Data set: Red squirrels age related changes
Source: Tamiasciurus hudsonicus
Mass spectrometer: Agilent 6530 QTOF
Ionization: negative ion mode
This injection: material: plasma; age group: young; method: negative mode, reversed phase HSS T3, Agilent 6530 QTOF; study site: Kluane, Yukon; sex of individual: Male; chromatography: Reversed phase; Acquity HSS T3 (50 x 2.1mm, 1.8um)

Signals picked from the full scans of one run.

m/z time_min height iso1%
912.629 22.50 2.5e3 54
539.340 22.50 2.3e3 -
414.138 22.50 2.0e3 -
967.004 22.50 1.9e3 -
736.548 22.51 6.0e3 36
573.491 22.51 5.0e3 47
804.539 22.51 2.2e3 44
898.613 22.51 1.9e3 73
581.475 22.51 8.8e3 -
612.306 22.51 4.3e3 -
469.345 22.51 3.0e3 30
529.315 22.51 2.3e3 -
945.633 22.51 2.3e3 77
948.681 22.51 2.2e3 -
850.618 22.52 1.2e4 50
363.254 22.52 7.9e3 22
640.294 22.52 6.7e3 51
626.279 22.52 5.5e3 -
494.325 22.52 5.4e3 37
924.633 22.52 5.2e3 52
690.322 22.52 4.3e3 -
820.519 22.52 2.8e3 51
614.313 22.52 1.9e3 -
403.308 22.53 9.5e3 29
900.633 22.53 6.7e3 64
975.645 22.53 4.4e3 64
455.334 22.53 2.0e3 -
301.218 22.54 1.4e4 23
938.647 22.55 6.6e3 -
516.324 22.55 4.0e3 -
425.150 22.55 3.1e3 -
854.555 22.55 2.4e3 -
962.650 22.55 2.0e3 -
786.565 22.56 1.4e4 49
660.353 22.56 9.2e3 44
584.332 22.56 9.1e3 34
580.363 22.56 6.5e3 -
645.555 22.56 5.8e3 47
650.327 22.56 2.9e3 44
725.427 22.56 2.8e3 46
413.266 22.56 1.4e4 28
441.323 22.56 1.1e4 32
459.311 22.56 8.9e3 37
438.307 22.56 8.2e3 -
435.312 22.56 6.9e3 -
758.570 22.56 6.6e3 50
812.580 22.56 3.4e3 55
692.413 22.56 2.3e3 57
144.923 22.57 1.1e4 15
413.193 22.57 1.1e4 22
381.262 22.57 1.0e4 29
465.324 22.57 9.0e3 -
134.893 22.57 7.5e3 -
434.109 22.57 7.3e3 -
215.032 22.57 4.6e3 -
179.056 22.57 4.4e3 -
939.613 22.57 4.3e3 -
429.301 22.57 4.2e3 -
489.331 22.57 4.1e3 -
471.311 22.57 3.5e3 28
798.565 22.57 3.5e3 -
676.358 22.57 3.3e3 -
440.338 22.57 3.3e3 -
411.308 22.57 3.0e3 34
128.949 22.57 3.0e3 -
403.162 22.57 2.9e3 -
431.153 22.57 2.9e3 -
635.396 22.57 2.9e3 -
945.620 22.57 2.8e3 -
479.336 22.57 2.6e3 -
772.546 22.57 2.5e3 -
581.422 22.57 2.5e3 -
422.141 22.57 2.5e3 -
136.890 22.57 2.4e3 -
407.288 22.57 2.3e3 -
773.537 22.57 2.3e3 -
721.379 22.57 2.1e3 -
275.170 22.57 2.1e3 -
337.168 22.58 1.2e4 19
877.631 22.58 1.1e4 58
457.284 22.58 1.1e4 32
871.612 22.58 5.9e3 60
461.326 22.58 5.4e3 -
464.151 22.58 5.3e3 39
265.217 22.58 4.3e3 -
379.275 22.58 3.8e3 -
299.258 22.58 3.4e3 -
324.228 22.58 2.9e3 -
447.310 22.58 2.8e3 40
621.435 22.58 2.7e3 -
338.268 22.58 2.7e3 -
918.607 22.58 2.7e3 -
375.148 22.58 2.6e3 -
406.146 22.58 2.4e3 -
957.583 22.58 2.2e3 -
686.385 22.58 2.1e3 -
114.933 22.58 2.0e3 -
353.204 22.58 2.0e3 -
477.320 22.58 2.0e3 -
450.172 22.59 1.2e4 35
297.243 22.59 8.5e3 -
914.614 22.59 8.2e3 70
696.369 22.59 5.4e3 58
463.316 22.59 4.8e3 -
423.313 22.59 4.6e3 38
887.569 22.59 3.5e3 -
729.575 22.59 2.9e3 -
497.356 22.59 2.8e3 -
986.662 22.59 2.3e3 -
888.588 22.59 2.1e3 -
868.570 22.60 1.3e4 51
657.367 22.60 1.2e4 40
858.533 22.60 2.1e3 64
928.593 22.60 2.1e3 84
473.324 22.61 7.8e3 35
785.487 22.61 5.0e3 -
602.512 22.61 2.5e3 60
285.244 22.61 2.2e3 -
654.311 22.61 7.8e3 -
482.313 22.61 6.0e3 43
561.337 22.61 5.5e3 -
637.365 22.61 5.2e3 -
626.324 22.61 3.6e3 47
370.294 22.61 2.3e3 -
713.512 22.62 7.9e3 54
936.665 22.62 6.9e3 67
974.703 22.62 5.8e3 54
745.579 22.62 4.2e3 67
865.588 22.62 3.5e3 68
548.298 22.62 2.8e3 -
759.593 22.62 2.7e3 -
834.532 22.62 2.4e3 56
776.579 22.63 6.1e3 48
450.304 22.63 5.3e3 -
614.366 22.63 2.9e3 -
542.339 22.64 1.0e4 -
321.202 22.64 6.9e3 -
784.585 22.64 5.3e3 -
599.506 22.64 3.9e3 38
544.334 22.64 3.9e3 -
987.677 22.64 3.3e3 -
585.491 22.64 2.7e3 48
426.170 22.64 2.5e3 -
397.213 22.64 2.4e3 -
594.278 22.65 5.3e3 -
620.357 22.65 4.6e3 -
331.228 22.65 3.7e3 -
369.294 22.65 2.6e3 -
373.312 22.66 1.0e4 28
500.224 22.66 5.2e3 -
544.253 22.66 3.6e3 50
704.341 22.66 3.4e3 36
963.661 22.66 2.9e3 -
517.227 22.66 2.8e3 -
655.313 22.66 2.8e3 -
489.356 22.66 2.5e3 -
401.290 22.66 2.0e3 -
559.339 22.67 1.4e4 -
633.490 22.67 3.0e3 44
751.448 22.67 1.9e3 -
437.328 22.68 1.3e4 33
301.217 22.68 1.1e4 24
647.504 22.68 3.3e3 47
441.346 22.68 2.5e3 -
355.285 22.69 8.6e3 26
898.617 22.69 4.4e3 58
495.360 22.69 2.0e3 -
605.443 22.70 9.7e3 -
609.475 22.70 7.7e3 36
593.466 22.70 2.8e3 -
608.460 22.70 2.8e3 -
587.500 22.71 2.0e3 -
287.223 22.71 2.0e3 -
508.342 22.71 8.6e3 33
291.233 22.71 7.4e3 23
673.519 22.72 2.6e3 -
653.456 22.73 1.1e4 54
734.422 22.73 6.6e3 61
659.506 22.73 6.5e3 49
476.187 22.73 6.1e3 45
967.634 22.73 5.4e3 -
969.644 22.73 5.3e3 -
894.587 22.73 4.2e3 -
550.354 22.73 3.9e3 -
714.402 22.73 3.5e3 59
993.642 22.73 2.8e3 -
395.221 22.74 1.3e4 23
710.420 22.74 1.3e4 62
690.399 22.74 8.1e3 51
299.259 22.74 7.9e3 31
943.638 22.74 7.9e3 -
944.644 22.74 7.8e3 86
403.158 22.74 6.7e3 35
361.198 22.74 5.8e3 -
422.133 22.74 4.0e3 -
548.298 22.74 3.0e3 -
724.403 22.74 2.9e3 66
956.688 22.74 2.8e3 55
697.440 22.74 2.0e3 -
473.321 22.74 1.9e3 -
920.650 22.75 1.2e4 82
919.633 22.75 1.1e4 -
870.584 22.75 9.3e3 49
397.206 22.75 8.8e3 -
673.443 22.75 4.8e3 -
407.316 22.75 4.2e3 -
427.338 22.75 4.2e3 -
685.405 22.75 4.1e3 -
519.401 22.75 3.7e3 -
852.606 22.75 3.4e3 48
545.383 22.75 3.2e3 -
907.672 22.75 2.8e3 53
517.386 22.75 2.7e3 -
923.638 22.75 2.2e3 85
487.336 22.75 2.0e3 -
281.389 22.76 1.0e4 -
593.274 22.76 1.0e4 -
466.167 22.76 9.0e3 43
467.350 22.76 8.9e3 33
395.310 22.76 4.8e3 37
463.337 22.76 4.4e3 -
603.428 22.76 4.2e3 43
457.326 22.76 3.5e3 -
321.178 22.76 3.5e3 -
557.386 22.76 3.3e3 -
934.637 22.76 2.9e3 76
593.452 22.76 2.7e3 -
353.202 22.76 2.3e3 -
110.977 22.76 2.2e3 -
114.934 22.76 2.2e3 -
225.062 22.76 2.2e3 -
535.396 22.76 2.1e3 -
551.408 22.76 2.0e3 -
421.331 22.76 1.2e4 25
700.400 22.76 9.6e3 54
459.296 22.76 9.6e3 34
661.400 22.76 8.5e3 -
589.447 22.76 7.6e3 43
449.326 22.76 7.1e3 32
740.524 22.76 5.6e3 55
425.331 22.76 5.5e3 -
179.056 22.76 5.5e3 -
662.393 22.76 5.3e3 -
663.397 22.76 5.2e3 50
587.431 22.76 4.9e3 37
623.453 22.76 3.1e3 -
477.329 22.76 2.7e3 -
593.459 22.76 2.7e3 -
405.298 22.76 2.6e3 -
641.418 22.76 2.5e3 -
703.493 22.76 2.2e3 -
858.522 22.76 2.1e3 60
597.413 22.76 2.1e3 -
680.389 22.76 2.0e3 -
665.407 22.76 2.0e3 -
633.460 22.76 1.9e3 -
537.406 22.76 1.9e3 -
684.423 22.76 1.9e3 -
515.370 22.76 1.9e3 -
415.208 22.77 1.2e4 -
440.077 22.77 1.2e4 -
442.072 22.77 9.5e3 -
436.124 22.77 8.9e3 25
883.677 22.77 8.2e3 -
215.033 22.77 7.2e3 -
399.325 22.77 7.2e3 37
658.393 22.77 6.0e3 -
725.570 22.77 5.1e3 47
191.860 22.77 5.1e3 -
491.339 22.77 4.7e3 41
877.655 22.77 4.5e3 64
659.399 22.77 4.5e3 39
193.858 22.77 4.1e3 -
640.409 22.77 3.8e3 -
396.142 22.77 3.3e3 -
444.070 22.77 3.2e3 -
489.348 22.77 3.1e3 -
408.163 22.77 3.0e3 -
423.235 22.77 2.4e3 -
217.031 22.77 2.3e3 -
966.666 22.77 2.2e3 77
483.197 22.77 2.2e3 -
964.621 22.77 2.0e3 77
963.622 22.77 2.0e3 -
442.154 22.78 4.6e3 -
153.868 22.78 4.1e3 -
473.312 22.78 3.7e3 -
456.140 22.78 3.5e3 -
717.433 22.78 3.1e3 -
951.664 22.78 3.0e3 -
155.866 22.78 2.7e3 -
750.394 22.78 2.0e3 57
601.446 22.79 4.2e3 42
409.186 22.79 3.1e3 -
695.432 22.79 2.3e3 -
746.440 22.79 2.0e3 54
405.177 22.80 3.5e3 -
433.168 22.80 3.0e3 -
700.525 22.80 2.7e3 -
559.345 22.80 2.2e3 -
676.400 22.80 2.1e3 -
267.232 22.81 1.1e4 22
708.443 22.81 3.5e3 63
839.682 22.81 2.8e3 -
495.341 22.81 2.7e3 -
925.634 22.81 2.7e3 69
369.297 22.82 9.9e3 28
839.432 22.82 2.1e3 -
552.367 22.83 7.8e3 32
532.304 22.83 5.2e3 -
415.320 22.83 3.3e3 -
528.257 22.83 2.7e3 -
429.166 22.83 2.7e3 -
968.684 22.83 2.0e3 -
654.320 22.83 1.9e3 -
982.711 22.84 7.7e3 61
299.259 22.84 5.3e3 -
427.164 22.84 4.7e3 -
508.276 22.84 2.6e3 -
970.707 22.84 2.1e3 71
650.369 22.85 1.1e4 -
494.326 22.85 9.5e3 -
668.325 22.85 3.1e3 -
735.396 22.85 3.0e3 73
662.420 22.86 4.6e3 -
792.609 22.86 3.7e3 -
535.312 22.86 2.7e3 -
439.340 22.86 2.1e3 -
594.397 22.87 1.4e4 -
637.523 22.87 1.3e4 58
533.454 22.87 1.2e4 41
638.423 22.87 1.2e4 55
587.503 22.87 9.7e3 47
428.187 22.87 9.4e3 -
313.189 22.87 9.1e3 -
391.208 22.87 5.0e3 -
315.201 22.87 4.2e3 -
442.171 22.87 4.0e3 -
842.630 22.87 3.4e3 -
409.330 22.87 3.2e3 35
483.343 22.87 2.8e3 -
613.416 22.87 2.7e3 -
653.404 22.87 2.7e3 -
385.191 22.87 2.5e3 -
479.369 22.87 2.3e3 -
524.290 22.87 2.1e3 -
898.664 22.87 2.1e3 84
622.376 22.87 2.1e3 -
823.629 22.87 2.0e3 -
443.167 22.87 2.0e3 -
912.676 22.87 1.9e3 -
691.432 22.87 1.9e3 -
644.412 22.88 1.3e4 63
688.437 22.88 1.2e4 55
369.242 22.88 9.0e3 29
694.427 22.88 8.6e3 68
511.474 22.88 8.6e3 35
534.322 22.88 8.3e3 -
595.410 22.88 8.0e3 -
661.520 22.88 7.0e3 55
448.151 22.88 6.8e3 -
478.203 22.88 6.4e3 41
814.632 22.88 6.0e3 48
608.466 22.88 5.7e3 -
416.078 22.88 5.0e3 -
485.314 22.88 5.0e3 35
418.073 22.88 4.9e3 -
764.614 22.88 4.6e3 -
469.337 22.88 4.5e3 -
544.354 22.88 3.9e3 -
153.869 22.88 3.7e3 -
193.858 22.88 3.6e3 -
418.156 22.88 3.5e3 -
400.158 22.88 3.5e3 -
412.128 22.88 3.5e3 -
794.570 22.88 3.2e3 -
976.714 22.88 3.0e3 -
384.163 22.88 3.0e3 -
431.195 22.88 3.0e3 -
465.343 22.88 2.9e3 -
605.440 22.88 2.9e3 48
923.667 22.88 2.9e3 58
372.143 22.88 2.8e3 -
351.251 22.88 2.6e3 -
744.546 22.88 2.6e3 -
873.646 22.88 2.5e3 -
660.414 22.88 2.3e3 -
610.394 22.88 2.3e3 -
948.673 22.88 2.2e3 90
610.470 22.88 2.2e3 -
592.454 22.88 2.1e3 -
703.422 22.88 2.1e3 -
661.411 22.88 2.0e3 -
387.207 22.89 1.4e4 25
363.208 22.89 1.3e4 26
681.485 22.89 1.1e4 -
718.428 22.89 1.1e4 67
435.347 22.89 9.4e3 37
712.435 22.89 6.1e3 65
738.451 22.89 5.7e3 64
